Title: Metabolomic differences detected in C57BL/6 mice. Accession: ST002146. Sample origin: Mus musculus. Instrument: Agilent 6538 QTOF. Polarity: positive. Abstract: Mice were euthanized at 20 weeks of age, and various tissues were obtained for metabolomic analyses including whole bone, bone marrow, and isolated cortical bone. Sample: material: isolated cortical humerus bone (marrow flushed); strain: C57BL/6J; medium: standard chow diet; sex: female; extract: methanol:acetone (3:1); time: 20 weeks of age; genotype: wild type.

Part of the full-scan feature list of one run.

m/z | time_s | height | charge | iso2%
203.046 | 134 | 1.6e5 | - | -
214.136 | 134 | 5.9e4 | 1 | -
118.120 | 134 | 3.1e4 | 1 | -
438.194 | 134 | 1.2e4 | - | -
102.088 | 135 | 2.8e5 | 1 | -
456.264 | 135 | 1.7e5 | 2 | -
134.113 | 135 | 1.6e5 | 1 | -
138.101 | 135 | 7.6e4 | - | -
233.061 | 135 | 6.1e4 | - | -
136.045 | 135 | 1.6e4 | - | -
303.959 | 135 | 1.1e4 | 1 | -
305.154 | 136 | 1.6e6 | 1 | 2
104.990 | 136 | 3.2e4 | - | -
841.536 | 136 | 1.3e4 | 1 | 17
120.101 | 139 | 1.7e5 | 1 | -
371.943 | 139 | 1.3e4 | - | -
977.594 | 141 | 4.2e4 | 1 | 18
286.971 | 141 | 1.3e4 | - | -
351.180 | 142 | 3.9e4 | - | -
135.001 | 142 | 2.6e4 | - | -
372.252 | 142 | 2.2e4 | 1 | -
137.106 | 143 | 2.7e4 | - | -
495.231 | 143 | 1.8e4 | 1 | -
475.799 | 145 | 1.3e4 | - | -
478.275 | 146 | 2.2e5 | 2 | -
933.562 | 146 | 1.5e5 | 1 | 16
107.965 | 146 | 6.8e4 | - | -
243.936 | 147 | 3.6e4 | - | -
327.197 | 147 | 1.5e4 | - | -
349.176 | 149 | 1.6e6 | - | -
350.184 | 149 | 2.3e5 | - | -
454.276 | 150 | 1.7e4 | 2 | -
152.115 | 150 | 1.5e4 | - | -
212.140 | 150 | 1.2e4 | - | -
123.088 | 151 | 6.4e5 | - | -
365.153 | 151 | 1.7e4 | 1 | 12
226.948 | 154 | 5.3e4 | 1 | -
234.976 | 154 | 4.6e4 | 1 | -
212.997 | 154 | 3.0e4 | 1 | -
158.959 | 154 | 1.7e4 | - | -
522.300 | 156 | 9.2e4 | 2 | -
416.278 | 156 | 1.4e4 | 1 | -
302.965 | 156 | 1.2e4 | - | -
539.262 | 156 | 1.1e4 | - | -
138.097 | 157 | 7.3e4 | - | -
500.290 | 158 | 1.9e5 | 2 | -
498.309 | 158 | 2.3e4 | - | -
497.812 | 158 | 2.0e4 | - | -
104.104 | 160 | 3.1e6 | 1 | -
316.980 | 160 | 2.4e4 | 1 | -
508.280 | 160 | 1.4e4 | 1 | -
202.987 | 161 | 1.1e5 | 1 | -
388.249 | 161 | 3.1e4 | 1 | 6
476.292 | 161 | 2.0e4 | 2 | -
371.219 | 161 | 1.6e4 | - | -
428.990 | 161 | 1.1e4 | - | -
393.206 | 162 | 1.7e6 | 1 | 3
181.007 | 162 | 2.5e5 | 1 | 1
409.178 | 162 | 1.3e5 | 1 | 9
407.014 | 162 | 1.6e4 | 1 | -
449.021 | 162 | 1.2e4 | - | -
119.032 | 169 | 5.1e4 | - | -
471.069 | 169 | 1.4e4 | - | -
137.041 | 170 | 1.1e6 | - | -
159.025 | 170 | 1.7e5 | - | -
291.062 | 170 | 1.5e5 | 1 | 2
313.048 | 170 | 8.2e4 | 1 | -
110.031 | 170 | 6.0e4 | 1 | -
427.105 | 170 | 1.7e4 | 1 | -
339.022 | 170 | 1.6e4 | 1 | -
559.140 | 170 | 1.6e4 | 1 | -
449.087 | 170 | 1.5e4 | 1 | -
307.041 | 170 | 1.3e4 | 1 | -
140.103 | 170 | 1.2e4 | - | -
530.287 | 172 | 4.4e4 | 2 | -
519.823 | 172 | 2.0e4 | 2 | -
400.334 | 172 | 1.6e4 | - | -
329.018 | 172 | 1.4e4 | - | -
218.962 | 173 | 1.7e4 | - | -
437.227 | 175 | 1.6e6 | 1 | 4
432.274 | 175 | 8.1e4 | 1 | 5
415.250 | 175 | 1.9e4 | 1 | -
498.301 | 175 | 1.9e4 | 2 | -
453.201 | 176 | 5.8e5 | 1 | 10
196.982 | 176 | 2.7e4 | 1 | 13
505.219 | 176 | 1.3e4 | - | -
124.082 | 180 | 8.0e5 | 1 | -
357.143 | 181 | 1.2e4 | - | -
120.097 | 184 | 5.1e4 | - | -
336.064 | 184 | 1.4e4 | - | -
130.155 | 185 | 9.6e4 | - | -
244.072 | 185 | 8.1e4 | 1 | -
544.313 | 185 | 5.5e4 | 2 | -
476.299 | 185 | 5.2e4 | 1 | 6
552.302 | 185 | 3.3e4 | 2 | -
320.090 | 185 | 2.1e4 | 1 | -
120.101 | 187 | 4.9e4 | - | -
205.063 | 187 | 2.3e4 | 1 | -
212.997 | 187 | 1.6e4 | - | -
520.315 | 188 | 1.8e4 | - | -
